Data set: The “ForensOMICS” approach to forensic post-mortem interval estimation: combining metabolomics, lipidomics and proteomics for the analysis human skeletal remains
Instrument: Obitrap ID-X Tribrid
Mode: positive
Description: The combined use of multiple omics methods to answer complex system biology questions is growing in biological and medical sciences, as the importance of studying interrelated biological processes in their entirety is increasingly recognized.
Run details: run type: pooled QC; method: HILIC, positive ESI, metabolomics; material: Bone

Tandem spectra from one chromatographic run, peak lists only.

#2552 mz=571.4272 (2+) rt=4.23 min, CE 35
strong (>30%): 133.0853 177.1110
medium (5-30%): 147.3437 147.3529 147.3622 147.3726 173.4588 221.1375 221.6006 893.8922

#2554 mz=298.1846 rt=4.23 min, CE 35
strong (>30%): 87.0438 173.4610
medium (5-30%): 65.4160 79.4350 83.7612 94.2367 103.6882 130.8925 150.2477

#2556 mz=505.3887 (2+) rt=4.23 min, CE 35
strong (>30%): 133.0852 173.4629 177.1113 362.2216
medium (5-30%): 173.4536 199.0264 199.1244 221.1370 283.1737 608.3901

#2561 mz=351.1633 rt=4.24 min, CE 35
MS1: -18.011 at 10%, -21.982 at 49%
strong (>30%): 351.1631
medium (5-30%): 277.1623 292.0621
weak (<5%): 173.9077

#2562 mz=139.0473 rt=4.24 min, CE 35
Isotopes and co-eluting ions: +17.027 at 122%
strong (>30%): 71.0091 83.0599 93.0442 98.9839 121.0392 123.0911 124.0990

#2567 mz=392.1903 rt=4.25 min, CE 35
strong (>30%): 392.1896
medium (5-30%): 85.0571 111.9453 123.9784 140.9822 256.8613 267.2185 296.8672

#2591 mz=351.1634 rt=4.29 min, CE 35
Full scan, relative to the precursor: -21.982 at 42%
strong (>30%): 351.1630
medium (5-30%): 82.0615 126.0167 308.7342 312.0017
weak (<5%): 60.9603

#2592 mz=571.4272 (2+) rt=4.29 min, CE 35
strong (>30%): 133.0853 173.4576 177.1115
medium (5-30%): 117.0902 221.1373 252.7555 262.6805 428.7607 861.6672 941.0707

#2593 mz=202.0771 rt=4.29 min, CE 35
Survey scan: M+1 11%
strong (>30%): 202.0770
medium (5-30%): 156.1380
weak (<5%): 65.0366 90.9949

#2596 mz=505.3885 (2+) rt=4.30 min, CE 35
strong (>30%): 133.0852 173.4560 173.4658 177.1111
medium (5-30%): 221.1372 243.1505 342.4815 362.2219 362.7225 547.3310

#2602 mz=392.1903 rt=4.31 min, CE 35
strong (>30%): 392.1905
medium (5-30%): 65.0170 89.0593 163.0899 241.8490 374.1803

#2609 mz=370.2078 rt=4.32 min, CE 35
strong (>30%): 70.0648 71.0853 89.0593 115.0862 119.9514 121.0642 193.1836 205.0882 227.1270 332.6709

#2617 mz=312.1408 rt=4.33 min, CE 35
strong (>30%): 312.1407
medium (5-30%): 70.0648 86.0960 92.8978 114.0543 161.8946 172.9450 248.2757

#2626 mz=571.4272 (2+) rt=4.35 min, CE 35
strong (>30%): 133.0853 173.4554 173.4670 177.1116
medium (5-30%): 144.0559 170.3666 187.3548 332.3739 380.3421 1061.6182

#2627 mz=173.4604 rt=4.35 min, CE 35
strong (>30%): 67.0975 108.0396 134.9064 158.8990

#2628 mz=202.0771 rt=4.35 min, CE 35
strong (>30%): 202.0771
weak (<5%): 74.9791 102.0908 177.1737

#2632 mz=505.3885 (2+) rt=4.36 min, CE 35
strong (>30%): 133.0853 173.4632 177.1113
medium (5-30%): 173.4541 199.1244 212.2022 362.2213 757.1758 853.6005 973.7513

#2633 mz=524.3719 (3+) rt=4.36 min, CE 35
strong (>30%): 133.0853 162.0078 173.4615 177.1116 281.0664 507.4240 524.3687
medium (5-30%): 279.0687 280.0724 731.7996

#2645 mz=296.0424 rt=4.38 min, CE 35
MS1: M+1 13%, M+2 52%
strong (>30%): 198.0000
medium (5-30%): 135.9810 221.0160 267.0036
weak (<5%): 179.9890 207.9957

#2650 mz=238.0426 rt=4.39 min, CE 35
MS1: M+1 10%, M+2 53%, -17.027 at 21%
strong (>30%): 138.9921 198.0001 238.0425
medium (5-30%): 90.0673 116.0521 135.9814 162.0079 173.9502 221.0160 232.9485

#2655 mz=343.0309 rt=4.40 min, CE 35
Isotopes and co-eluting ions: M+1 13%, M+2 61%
strong (>30%): 100.0863
medium (5-30%): 162.0078 180.1553 202.1550 219.8524 233.8193 279.0683 330.6653

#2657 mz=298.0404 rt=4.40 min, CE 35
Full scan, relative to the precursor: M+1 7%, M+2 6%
strong (>30%): 199.9980
medium (5-30%): 87.0435 197.9997 209.9936 223.0137 269.0014
weak (<5%): 137.9792

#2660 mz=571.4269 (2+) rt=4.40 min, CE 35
strong (>30%): 133.0852 173.4624 177.1114
medium (5-30%): 173.4532 192.4369 341.5145 426.1158 442.3486 592.3566 993.7364

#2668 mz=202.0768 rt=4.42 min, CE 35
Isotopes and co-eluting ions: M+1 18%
strong (>30%): 202.0769
medium (5-30%): 173.4630
weak (<5%): 53.6058 69.2673 72.4125 93.7574 102.0908 102.5265 117.2019 173.4558

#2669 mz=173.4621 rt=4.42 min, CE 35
strong (>30%): 173.4603
medium (5-30%): 50.8289 52.1278 53.7734 56.5414 71.8662 97.0053 100.3588 122.1990 141.4843

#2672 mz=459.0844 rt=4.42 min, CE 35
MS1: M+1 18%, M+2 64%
strong (>30%): 100.0864 162.0080 279.0688
medium (5-30%): 162.9919 180.0184 203.0344 278.0609

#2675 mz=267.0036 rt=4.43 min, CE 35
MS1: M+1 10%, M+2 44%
strong (>30%): 57.9595 96.0261 98.9839 198.0001
medium (5-30%): 117.9540 206.8789 257.2511

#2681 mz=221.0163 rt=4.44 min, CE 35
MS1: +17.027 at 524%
strong (>30%): 198.0000
medium (5-30%): 62.9287 116.0524 128.8528 135.9812 221.0153
weak (<5%): 135.1032

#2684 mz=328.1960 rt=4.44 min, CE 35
strong (>30%): 89.0592 93.0361 98.9836 133.0851
medium (5-30%): 120.1131

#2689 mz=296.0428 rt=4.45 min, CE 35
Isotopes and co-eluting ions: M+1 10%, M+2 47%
strong (>30%): 197.9999 221.0159
medium (5-30%): 267.0036
weak (<5%): 135.9810

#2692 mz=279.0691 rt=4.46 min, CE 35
strong (>30%): 149.0225 219.0558
medium (5-30%): 57.0696 162.0079 162.9917 201.0455 209.1746 222.9473
weak (<5%): 58.9626 226.8964

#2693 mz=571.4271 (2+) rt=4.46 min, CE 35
strong (>30%): 133.0852 177.1114
medium (5-30%): 147.3488 147.3571 147.3671 173.4619 221.6391 261.8886 446.3392 630.2732

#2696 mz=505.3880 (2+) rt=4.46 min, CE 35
strong (>30%): 133.0853 173.4552 173.4655 177.1115
medium (5-30%): 239.3650 362.2230 362.7234 496.8736 503.3027 563.7607

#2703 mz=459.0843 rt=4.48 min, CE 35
strong (>30%): 100.0864 162.0079 279.0688
medium (5-30%): 137.9219 167.2021 180.0177 184.1550 203.0341 292.1103 413.9054

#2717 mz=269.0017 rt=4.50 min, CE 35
strong (>30%): 59.9321 78.0715 142.9138 183.8474 190.2017 263.1961

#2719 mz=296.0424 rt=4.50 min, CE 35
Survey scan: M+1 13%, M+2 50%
strong (>30%): 197.9999 221.0157
medium (5-30%): 135.9810 267.0035

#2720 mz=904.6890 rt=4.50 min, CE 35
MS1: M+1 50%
strong (>30%): 133.0854 169.0443 202.2563 467.4376 499.5081 536.2734 554.8309 562.1322 649.6047 830.5032

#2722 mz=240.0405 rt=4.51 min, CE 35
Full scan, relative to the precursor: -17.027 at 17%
strong (>30%): 140.9903 199.9979 240.0406
medium (5-30%): 77.0317 137.9793 145.0820 175.8579

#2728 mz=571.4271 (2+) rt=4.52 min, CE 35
strong (>30%): 133.0853 173.4611 177.1112 221.1377
medium (5-30%): 117.0903 155.0984 243.1498 448.0458 889.8187 1136.1744

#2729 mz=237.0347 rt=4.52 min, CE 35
strong (>30%): 138.9920
medium (5-30%): 87.0433 99.0973 162.0077 207.9956

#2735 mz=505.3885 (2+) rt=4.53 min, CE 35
strong (>30%): 133.0852 147.3600 177.1116 221.1371 362.2211 591.3593
medium (5-30%): 147.3497 173.4578 362.7234 496.8753

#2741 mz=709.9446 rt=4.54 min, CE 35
strong (>30%): 89.0599 133.0862 177.1124
medium (5-30%): 87.0441 191.9121 199.1254 407.3080 496.2726 521.6014 664.4565

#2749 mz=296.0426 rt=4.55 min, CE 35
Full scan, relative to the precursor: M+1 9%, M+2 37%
strong (>30%): 198.0000
medium (5-30%): 57.9494 139.9260 219.0552 221.0158 267.0038 291.9156

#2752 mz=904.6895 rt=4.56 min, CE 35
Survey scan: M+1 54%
strong (>30%): 177.1109 202.1146 395.7208 399.4132 490.4977 534.3533 579.6287 616.2892 620.9255 880.4308

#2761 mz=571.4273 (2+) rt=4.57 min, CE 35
strong (>30%): 133.0853 173.4550 173.4650 177.1116
medium (5-30%): 428.2618 442.4520 838.9666 891.0231 905.6988 1090.2129

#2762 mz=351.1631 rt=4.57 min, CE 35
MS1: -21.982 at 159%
strong (>30%): 351.1630
medium (5-30%): 89.0553 116.9232 159.8151 206.9231 206.9724 325.9642

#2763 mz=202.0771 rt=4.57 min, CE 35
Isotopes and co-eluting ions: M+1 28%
strong (>30%): 202.0769
weak (<5%): 52.8933 70.9098 102.0909 182.0736 190.8368 192.2474

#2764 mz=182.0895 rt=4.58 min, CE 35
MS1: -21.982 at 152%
strong (>30%): 70.0648 71.0682 72.0896 168.8357 182.0892

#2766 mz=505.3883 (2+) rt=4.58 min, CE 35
strong (>30%): 133.0853 173.4567 177.1113 362.2215
medium (5-30%): 173.4655 221.1367 362.7232 418.0778 591.3618 833.1037

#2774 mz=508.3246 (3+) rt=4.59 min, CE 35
strong (>30%): 133.0851 173.4620 177.1111 221.1380 491.4290
medium (5-30%): 184.2820 265.1634 607.9401 666.7596 777.6564

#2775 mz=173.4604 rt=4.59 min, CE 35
strong (>30%): 56.2621 62.0367 62.6971 73.5989 79.7079 86.0448 99.7680 114.0459 131.4099 173.4642

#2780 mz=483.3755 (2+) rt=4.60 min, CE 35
strong (>30%): 104.1064 133.0853 173.4568 173.4659 177.1115 283.1745 890.1497
medium (5-30%): 284.1770 565.0186 889.1576

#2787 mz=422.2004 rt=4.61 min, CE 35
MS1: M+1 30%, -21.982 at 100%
strong (>30%): 422.2004
medium (5-30%): 79.9114 195.1216 195.8591 216.1161 234.9702 287.2207 315.6862 378.1736
weak (<5%): 171.0166

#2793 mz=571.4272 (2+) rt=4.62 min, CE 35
strong (>30%): 133.0851 173.4609
medium (5-30%): 177.1113 243.7818 251.6636 403.7399 420.3804 541.0851 563.4193 762.1922

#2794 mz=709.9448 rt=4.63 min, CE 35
strong (>30%): 89.0598 133.0861
medium (5-30%): 87.0441 177.1124 229.8177 390.0456 518.0010 555.9193 608.3931 664.4594

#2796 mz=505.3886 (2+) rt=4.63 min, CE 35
strong (>30%): 133.0852 173.4644 177.1113 362.2213
medium (5-30%): 173.4572 219.3839 251.1913 311.4485 596.4935 608.3853

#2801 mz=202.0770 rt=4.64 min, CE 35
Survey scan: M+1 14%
strong (>30%): 202.0768
weak (<5%): 77.0730 92.0688 102.0940

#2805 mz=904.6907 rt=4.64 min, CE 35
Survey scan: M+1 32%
strong (>30%): 133.0853 148.9274 282.1980 289.0672 299.7112 319.8934 327.7748 373.8047 584.0287 827.1357

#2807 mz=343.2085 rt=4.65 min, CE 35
strong (>30%): 60.9601 73.0975 106.8586 128.0702 150.9282 175.8008 195.0669 240.2313

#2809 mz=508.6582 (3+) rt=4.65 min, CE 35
strong (>30%): 133.0852 173.4619 177.1115 491.4290
medium (5-30%): 239.1482 320.8491 483.7575 485.2911 514.8769 1041.5192

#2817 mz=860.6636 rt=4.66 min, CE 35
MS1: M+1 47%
strong (>30%): 114.0800 160.1670 163.0532 163.1604 176.1187 316.1914 327.3237 380.8886 422.3644 505.7554

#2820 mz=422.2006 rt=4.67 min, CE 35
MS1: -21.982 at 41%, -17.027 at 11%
strong (>30%): 422.2005
medium (5-30%): 75.9573 100.9025 161.1380 187.1800 202.9499 231.0214 263.8524 339.1529 378.1740

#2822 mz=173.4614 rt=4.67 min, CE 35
strong (>30%): 63.0773 72.0804 83.9645 86.0598 114.0542

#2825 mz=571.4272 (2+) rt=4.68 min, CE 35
strong (>30%): 133.0851 173.4581 177.1113
medium (5-30%): 173.4682 173.9955 221.1380 428.7638 580.1783 659.8936 1007.6017

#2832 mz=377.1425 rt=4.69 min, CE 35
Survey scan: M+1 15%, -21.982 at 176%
strong (>30%): 317.1209 336.1156 377.1429
medium (5-30%): 239.0628 309.0040

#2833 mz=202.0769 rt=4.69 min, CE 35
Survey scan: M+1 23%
strong (>30%): 202.0770
medium (5-30%): 173.4581
weak (<5%): 54.0985 55.2341 55.8048 69.0136 85.1926 107.1405

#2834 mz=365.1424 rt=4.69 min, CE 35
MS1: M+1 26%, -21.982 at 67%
strong (>30%): 365.1428
medium (5-30%): 70.0648 98.0596 118.1448 126.0543 211.1072 239.1019 296.1233 311.7849 320.1202

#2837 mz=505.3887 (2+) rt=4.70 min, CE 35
strong (>30%): 133.0853 173.4602 177.1114
medium (5-30%): 174.4453 221.1373 313.1199 341.1459 362.2192 636.0225 752.7274

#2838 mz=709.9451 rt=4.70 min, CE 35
strong (>30%): 89.0598 133.0862 177.1124
medium (5-30%): 87.0441 199.1256 221.1394 306.1937 353.1808 446.8812 608.3967

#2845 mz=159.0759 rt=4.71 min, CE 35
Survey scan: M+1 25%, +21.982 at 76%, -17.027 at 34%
strong (>30%): 68.0491 114.0544
medium (5-30%): 56.0808 85.9648 86.0596 142.0491

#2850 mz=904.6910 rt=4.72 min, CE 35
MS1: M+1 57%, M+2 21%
strong (>30%): 133.0855 161.1648 183.9651 193.0823 213.8476 327.0636 611.0090 674.2072 815.6738 842.9359

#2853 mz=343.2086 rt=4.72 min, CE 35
strong (>30%): 128.0700
medium (5-30%): 102.9664 159.1954 164.1850 231.0816 240.2316 243.9149 269.1124 285.0622

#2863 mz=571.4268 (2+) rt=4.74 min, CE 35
strong (>30%): 133.0852
medium (5-30%): 147.3427 147.3512 147.3616 173.4598 177.1115 221.1372 223.7826 309.8024 397.1875

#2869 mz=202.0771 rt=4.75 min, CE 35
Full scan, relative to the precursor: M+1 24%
strong (>30%): 202.0769
medium (5-30%): 147.3535 147.3628
weak (<5%): 62.4818 86.2922 147.3443 147.3742 173.4561 173.4633 179.7630

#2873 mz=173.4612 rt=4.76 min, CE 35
strong (>30%): 62.7566 72.2785 87.2886 95.6957 98.1044 113.6220 130.3285 134.8643 163.7719

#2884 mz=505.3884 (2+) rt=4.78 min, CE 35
strong (>30%): 133.0852 173.4590
medium (5-30%): 177.1113 199.1245 221.1374 362.2213 362.7216 547.3298 595.9786 924.0852

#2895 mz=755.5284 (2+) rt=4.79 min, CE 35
strong (>30%): 173.4575
medium (5-30%): 133.0851 173.4670 177.1116 801.1565 908.0990 1278.3022 1381.2256 1451.6753 1506.9969

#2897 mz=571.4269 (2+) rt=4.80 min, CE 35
strong (>30%): 133.0852 173.4594 177.1112
medium (5-30%): 134.0886 147.3474 147.3579 147.3669 563.4130 680.4115 777.0091

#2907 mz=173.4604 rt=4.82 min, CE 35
strong (>30%): 173.4632
medium (5-30%): 66.3052 67.2854 67.5615 71.6526 73.2521 86.9101 97.4609 101.5586 127.6268

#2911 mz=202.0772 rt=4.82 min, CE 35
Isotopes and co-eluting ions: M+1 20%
strong (>30%): 202.0770
weak (<5%): 60.0713 104.0952 117.0088 166.1167

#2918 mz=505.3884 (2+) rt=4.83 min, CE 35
strong (>30%): 133.0852 173.4577 362.2205
medium (5-30%): 177.1113 265.1641 501.3705 503.3051 547.3322 591.3566 724.4838

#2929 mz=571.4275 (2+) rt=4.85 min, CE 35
strong (>30%): 133.0851 173.4552 173.4651 177.1116
medium (5-30%): 157.1204 222.1405 336.1187 454.2307 563.4150 723.2475

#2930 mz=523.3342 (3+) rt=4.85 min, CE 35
strong (>30%): 133.0852 173.4548 173.4643 177.1111
medium (5-30%): 221.1370 355.8794 411.9305 741.3878 914.1383 1475.0056

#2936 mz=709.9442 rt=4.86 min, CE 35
strong (>30%): 89.0600 133.0865
medium (5-30%): 87.0440 95.0339 199.0293 288.7222 336.7013 557.7090 655.0532 664.4615

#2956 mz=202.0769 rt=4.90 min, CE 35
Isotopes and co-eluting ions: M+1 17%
strong (>30%): 202.0769
weak (<5%): 60.0369 64.0736 83.0719 157.0297

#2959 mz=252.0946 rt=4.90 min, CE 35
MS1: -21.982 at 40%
strong (>30%): 173.4628 252.0945
medium (5-30%): 59.3245 74.4795 87.0436 97.4156 102.4417 102.7920 112.5267 173.4541

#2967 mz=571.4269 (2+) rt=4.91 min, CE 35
strong (>30%): 133.0852 173.4581 206.0450
medium (5-30%): 177.1111 221.1381 273.8319 405.5486 752.6401 985.1729 1075.7300

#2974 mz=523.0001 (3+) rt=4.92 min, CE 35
strong (>30%): 133.0853 147.3548 147.3644 173.4575 177.1112 221.1378 817.3618
medium (5-30%): 147.3736 1175.7046 1506.0354

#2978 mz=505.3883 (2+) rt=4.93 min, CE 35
strong (>30%): 133.0853 173.4630 177.1114 199.1243 221.1377
medium (5-30%): 267.8260 339.1787 362.2223 547.3293 773.4986

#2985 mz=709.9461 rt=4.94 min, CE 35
strong (>30%): 89.0599 133.0862 177.1123 664.4595
medium (5-30%): 87.0441 167.0243 221.1380 231.1323 496.2718 639.5030

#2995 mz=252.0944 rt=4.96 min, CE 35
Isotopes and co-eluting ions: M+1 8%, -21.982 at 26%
strong (>30%): 252.0945
medium (5-30%): 169.8482 238.8373 239.1789 248.2505

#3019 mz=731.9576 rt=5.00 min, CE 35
strong (>30%): 89.0598 133.0864 177.1123
medium (5-30%): 86.1175 87.0439 139.0144 180.8310 221.1389 362.6553 547.4375

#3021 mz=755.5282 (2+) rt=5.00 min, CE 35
strong (>30%): 133.0852 147.3553 147.3645 147.3729 173.4580 373.5299 512.0919 852.2510 1143.4634 1167.2843

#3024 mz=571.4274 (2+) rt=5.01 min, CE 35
strong (>30%): 133.0852 173.4564 173.4666 177.1113 206.0447 389.1005
medium (5-30%): 265.1621 611.0887 785.1686 896.0575

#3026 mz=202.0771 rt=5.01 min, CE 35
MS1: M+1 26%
strong (>30%): 202.0769
weak (<5%): 70.0667 95.0721 123.9243 126.8574 138.8981 156.1376 158.0786 167.9848 186.0549

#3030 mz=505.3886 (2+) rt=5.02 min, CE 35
strong (>30%): 133.0853 173.4602
medium (5-30%): 177.1113 221.1369 241.6779 252.0878 326.7372 362.2211 547.3325 591.3578

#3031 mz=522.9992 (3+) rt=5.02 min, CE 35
strong (>30%): 133.0852 173.4610 177.1111
medium (5-30%): 221.1380 446.0224 754.8655 764.3989 848.4249 1036.6589 1128.8955

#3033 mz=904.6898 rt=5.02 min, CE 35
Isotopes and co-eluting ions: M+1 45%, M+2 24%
strong (>30%): 133.0852 228.2198 298.9098 425.8006 541.6075 551.7294 626.3849 645.3004 668.9843 755.5810

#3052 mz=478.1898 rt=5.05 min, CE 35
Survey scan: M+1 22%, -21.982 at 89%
strong (>30%): 478.1891
weak (<5%): 105.0695 107.9499 145.0352 256.9702 280.1255 306.1697 361.1454

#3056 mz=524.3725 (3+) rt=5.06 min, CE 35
strong (>30%): 133.0853 147.3508 147.3596 147.3694 173.4642 507.4236
medium (5-30%): 173.4566 177.1113 1059.5690 1381.7372
